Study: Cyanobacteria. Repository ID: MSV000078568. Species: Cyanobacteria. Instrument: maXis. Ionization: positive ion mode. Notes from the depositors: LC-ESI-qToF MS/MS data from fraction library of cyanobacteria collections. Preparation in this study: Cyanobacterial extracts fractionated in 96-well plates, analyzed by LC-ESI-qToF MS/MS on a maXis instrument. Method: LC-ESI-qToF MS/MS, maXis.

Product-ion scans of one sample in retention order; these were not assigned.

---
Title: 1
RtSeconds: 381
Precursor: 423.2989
mass: [123.044,136.088,152.114,163.114,183.035,187.996,205.094,217.115,245.128,249.145,263.163,273.185,301.098,306.677,323.154,326.181,334.133,369.242,375.214,420.274,421.254,421.286]
rel_int: [557,505,631,505,505,599,505,652,705,505,999,589,557,536,547,578,505,894,663,631,705,936]

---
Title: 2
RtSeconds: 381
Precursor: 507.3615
mass: [109.076,148.086,155.069,156.139,159.102,182.057,182.108,230.094,263.165,273.183,290.159,292.166,297.164,305.135,309.142,313.281,359.228,381.183,421.218,430.166,441.145,475.774]
rel_int: [545,693,523,613,602,534,659,545,545,556,999,602,534,590,704,659,818,727,943,613,784,602]

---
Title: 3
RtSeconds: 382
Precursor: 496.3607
mass: [105.102,121.104,133.086,148.118,160.126,172.114,187.145,195.105,203.020,230.101,268.147,273.183,303.166,305.193,326.688,342.166,349.179,366.166,369.240,426.048,480.892,494.286]
rel_int: [456,475,631,534,495,582,475,514,543,999,466,495,504,475,475,563,514,485,495,475,534,592]

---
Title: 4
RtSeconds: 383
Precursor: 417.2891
mass: [95.084,118.948,119.087,131.083,146.943,148.940,153.095,169.123,171.101,175.115,199.127,273.047,273.183,274.182,275.044,291.056,291.192,313.139,319.224,327.190,329.208,415.121]
rel_int: [158,228,167,142,183,134,177,158,156,152,224,660,999,142,327,142,364,236,261,132,152,222]

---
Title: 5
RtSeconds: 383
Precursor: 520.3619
mass: [115.051,131.087,159.110,162.099,167.992,191.040,213.162,271.140,271.173,307.831,310.172,313.133,313.186,343.673,356.200,359.218,369.203,386.182,411.388,441.153,485.280,517.317]
rel_int: [662,831,805,662,766,831,792,662,818,701,636,636,662,662,805,662,766,714,766,999,831,649]

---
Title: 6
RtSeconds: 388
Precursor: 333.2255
mass: [110.032,122.889,135.076,139.106,149.101,162.128,163.074,189.092,193.082,204.110,205.117,207.099,221.112,233.112,234.152,245.111,246.113,247.125,251.134,289.182,315.192,331.222]
rel_int: [157,72,72,76,87,83,136,76,964,999,113,338,133,134,109,119,110,123,103,112,154,479]

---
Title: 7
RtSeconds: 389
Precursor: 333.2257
mass: [110.032,163.070,182.094,193.083,194.086,195.087,204.111,205.114,207.099,217.112,221.116,226.096,233.112,236.100,245.114,246.117,253.171,272.167,316.195,319.227,331.176,331.224]
rel_int: [110,66,67,999,124,58,909,84,112,98,66,61,136,85,461,97,69,56,59,66,54,916]

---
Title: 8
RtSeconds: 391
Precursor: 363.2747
mass: [117.068,133.102,145.106,157.100,165.952,171.064,180.067,185.155,219.113,226.951,237.093,252.090,265.147,282.146,322.147,322.656,323.148,341.152,345.242,359.430,361.197,361.235]
rel_int: [125,107,127,99,97,191,286,101,99,119,97,119,107,95,241,189,166,107,140,113,164,999]

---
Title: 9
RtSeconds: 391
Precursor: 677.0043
mass: [137.060,153.089,177.096,190.136,195.099,215.959,266.049,266.946,287.168,309.156,313.129,313.214,315.188,318.126,365.135,380.211,450.954,489.343,514.244,672.969,673.975,674.959]
rel_int: [37,39,42,41,59,46,39,41,48,39,37,43,44,43,82,38,85,45,39,47,105,999]

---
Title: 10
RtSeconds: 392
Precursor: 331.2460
mass: [119.091,121.030,121.100,128.065,131.172,143.086,147.081,164.076,168.074,187.150,193.082,199.027,203.042,203.104,204.115,245.113,251.175,253.264,260.155,329.135,329.189,329.213]
rel_int: [138,146,184,151,141,200,138,166,136,315,192,161,146,302,149,999,138,141,159,238,210,207]

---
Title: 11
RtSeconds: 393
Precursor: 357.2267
mass: [131.085,145.055,147.081,147.112,161.057,171.114,190.099,191.107,193.117,205.084,227.962,239.118,264.163,271.131,279.191,280.196,288.919,306.150,315.193,320.206,335.199,339.191]
rel_int: [80,104,80,92,85,87,213,97,100,84,97,80,97,258,999,147,127,89,104,82,85,107]

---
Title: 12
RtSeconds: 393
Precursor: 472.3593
mass: [116.051,147.990,156.042,160.996,171.062,177.165,180.037,180.069,181.074,189.071,204.093,283.121,292.047,317.172,322.148,323.145,345.202,389.229,395.164,416.265,469.152,470.790]
rel_int: [123,101,106,103,999,98,92,616,112,111,95,92,87,95,948,284,130,141,90,98,137,87]

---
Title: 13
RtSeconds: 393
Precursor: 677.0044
mass: [117.848,151.088,159.118,265.174,315.194,339.247,363.261,364.261,367.386,368.238,370.239,381.197,383.216,384.214,387.252,389.274,425.138,440.974,672.966,673.957,674.962,675.380]
rel_int: [68,67,70,67,161,91,75,67,69,97,78,90,76,81,127,72,73,109,135,112,999,69]

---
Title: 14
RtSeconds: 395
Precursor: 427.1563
mass: [105.080,110.977,133.034,175.108,183.119,185.069,223.129,248.090,253.131,254.142,276.181,279.189,280.191,327.055,329.050,333.050,345.201,346.208,409.269,411.230,425.128,425.283]
rel_int: [68,64,72,67,71,67,99,66,73,100,137,68,78,93,85,68,347,100,73,62,999,149]

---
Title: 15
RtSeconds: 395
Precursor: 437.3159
mass: [105.073,135.052,135.077,135.124,141.045,143.087,195.113,211.110,216.016,245.134,261.180,305.176,322.143,331.225,339.214,346.201,358.164,368.180,400.252,406.173,409.183,435.189]
rel_int: [372,317,323,354,310,304,372,304,366,341,317,292,323,329,999,310,447,292,329,304,323,503]

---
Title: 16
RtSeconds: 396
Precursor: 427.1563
mass: [121.065,135.081,156.142,181.105,195.102,200.107,276.183,277.181,279.188,293.207,299.164,299.673,306.774,328.056,329.059,333.162,345.203,346.213,356.202,407.275,425.130,425.287]
rel_int: [72,52,81,63,60,61,104,59,173,55,65,75,59,60,59,53,448,112,63,66,999,157]

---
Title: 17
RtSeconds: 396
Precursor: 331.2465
mass: [121.104,135.114,140.033,145.097,150.042,156.055,159.113,173.025,187.004,196.129,235.169,245.009,254.152,262.152,263.213,265.105,274.177,277.191,289.220,299.257,304.231,311.235]
rel_int: [824,730,809,793,761,714,824,745,745,856,730,745,793,761,999,809,730,872,888,730,872,777]

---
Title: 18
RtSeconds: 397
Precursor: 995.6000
mass: [120.999,146.117,158.967,161.053,191.106,192.114,220.934,229.117,261.128,277.078,285.200,295.128,297.143,321.107,327.188,367.256,381.173,395.183,395.212,495.234,826.338,992.600]
rel_int: [250,245,236,367,231,250,335,584,278,287,259,999,264,250,335,231,231,250,264,306,250,273]

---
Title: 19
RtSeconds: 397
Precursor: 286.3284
mass: [105.074,117.091,119.056,147.119,152.068,153.132,160.121,165.125,167.064,175.110,193.124,193.158,197.002,204.050,217.196,221.153,223.034,237.222,259.135,267.154,284.156,284.327]
rel_int: [740,623,688,597,623,610,636,999,597,636,934,597,636,597,584,571,753,714,714,584,675,662]

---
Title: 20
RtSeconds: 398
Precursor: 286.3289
mass: [128.062,131.085,144.101,153.122,165.000,165.018,172.108,185.072,185.933,196.015,221.156,227.100,232.922,241.143,245.115,247.097,250.122,255.092,257.130,279.092,279.129,284.298]
rel_int: [671,698,616,589,547,602,602,835,534,629,589,561,561,602,616,547,629,602,876,561,862,999]

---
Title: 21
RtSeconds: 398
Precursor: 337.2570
mass: [103.054,131.089,135.089,149.091,149.132,177.112,192.092,199.139,207.089,211.026,236.171,241.183,274.075,275.203,293.204,308.177,315.236,316.205,318.207,321.236,335.176,335.216]
rel_int: [405,372,487,372,355,372,372,438,496,462,397,355,388,562,372,413,372,363,405,479,942,999]

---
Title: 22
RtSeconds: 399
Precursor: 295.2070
mass: [109.098,129.092,145.103,151.116,160.135,165.092,173.099,176.155,177.090,191.142,191.177,201.166,205.161,207.139,213.183,219.172,249.184,272.135,275.197,293.169,293.209,293.246]
rel_int: [237,381,364,276,526,250,237,276,350,302,372,824,337,250,267,298,372,245,289,407,999,701]

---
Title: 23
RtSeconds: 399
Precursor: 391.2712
mass: [141.090,183.079,185.117,195.177,213.011,223.119,228.148,247.173,249.145,261.193,279.119,279.194,289.179,311.231,319.189,322.900,325.239,328.236,362.220,373.149,375.193,389.243]
rel_int: [345,333,327,314,278,290,290,296,283,327,278,296,283,308,814,278,592,327,283,278,290,999]

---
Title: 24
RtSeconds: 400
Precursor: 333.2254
mass: [91.055,119.839,121.032,131.085,142.025,164.080,165.080,175.109,193.081,193.125,196.071,201.161,205.083,206.084,233.153,273.153,276.202,315.190,316.198,317.214,318.215,331.223]
rel_int: [57,57,67,64,124,333,85,181,266,60,57,59,404,163,79,64,113,128,70,57,97,999]

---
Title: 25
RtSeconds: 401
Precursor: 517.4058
mass: [123.081,131.085,156.134,163.043,175.171,179.067,182.075,182.102,187.042,235.081,249.106,301.146,320.024,347.135,349.218,353.138,375.209,384.081,405.199,449.164,481.224,515.298]
rel_int: [439,943,999,420,429,420,448,401,392,579,401,476,513,411,439,420,411,411,401,737,420,429]

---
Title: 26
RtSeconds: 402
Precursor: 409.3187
mass: [84.092,129.067,133.036,149.003,172.121,175.113,205.079,217.190,225.146,227.055,261.122,267.173,291.120,307.238,309.199,313.179,321.167,323.157,340.250,349.110,407.232,407.275]
rel_int: [324,324,311,344,370,344,331,304,304,304,331,311,304,377,318,397,582,324,304,344,734,999]

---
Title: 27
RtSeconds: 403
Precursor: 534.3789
mass: [117.056,131.046,159.112,160.991,172.087,233.193,254.885,261.134,279.199,289.186,295.091,298.180,311.185,345.183,372.181,384.256,393.206,431.826,479.279,498.223,531.370,532.391]
rel_int: [566,650,554,590,650,602,662,650,554,614,578,759,590,578,566,710,566,578,566,650,999,735]

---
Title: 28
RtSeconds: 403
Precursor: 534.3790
mass: [116.052,118.049,124.088,172.076,172.115,175.073,191.109,205.090,262.152,270.321,287.153,297.112,333.133,350.890,360.192,361.251,399.061,420.047,421.321,478.269,506.306,515.297]
rel_int: [999,364,387,403,596,379,387,410,410,449,364,379,410,449,379,372,387,364,372,550,503,434]

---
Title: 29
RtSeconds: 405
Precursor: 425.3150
mass: [115.024,148.933,173.130,184.125,209.131,243.094,250.170,272.184,280.165,295.169,301.157,315.171,327.189,345.140,347.216,363.183,380.257,407.275,409.282,422.298,423.271,423.432]
rel_int: [316,329,545,421,329,559,368,316,316,322,302,322,335,316,309,434,316,348,302,861,592,999]

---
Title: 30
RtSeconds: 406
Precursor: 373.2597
mass: [135.114,145.063,163.072,167.111,204.109,209.252,230.132,243.134,244.142,247.137,251.185,283.167,284.175,285.175,286.178,293.208,302.181,303.163,326.175,353.214,371.220,371.264]
rel_int: [107,139,275,117,137,109,171,993,133,117,109,229,999,271,117,199,161,111,149,133,547,151]
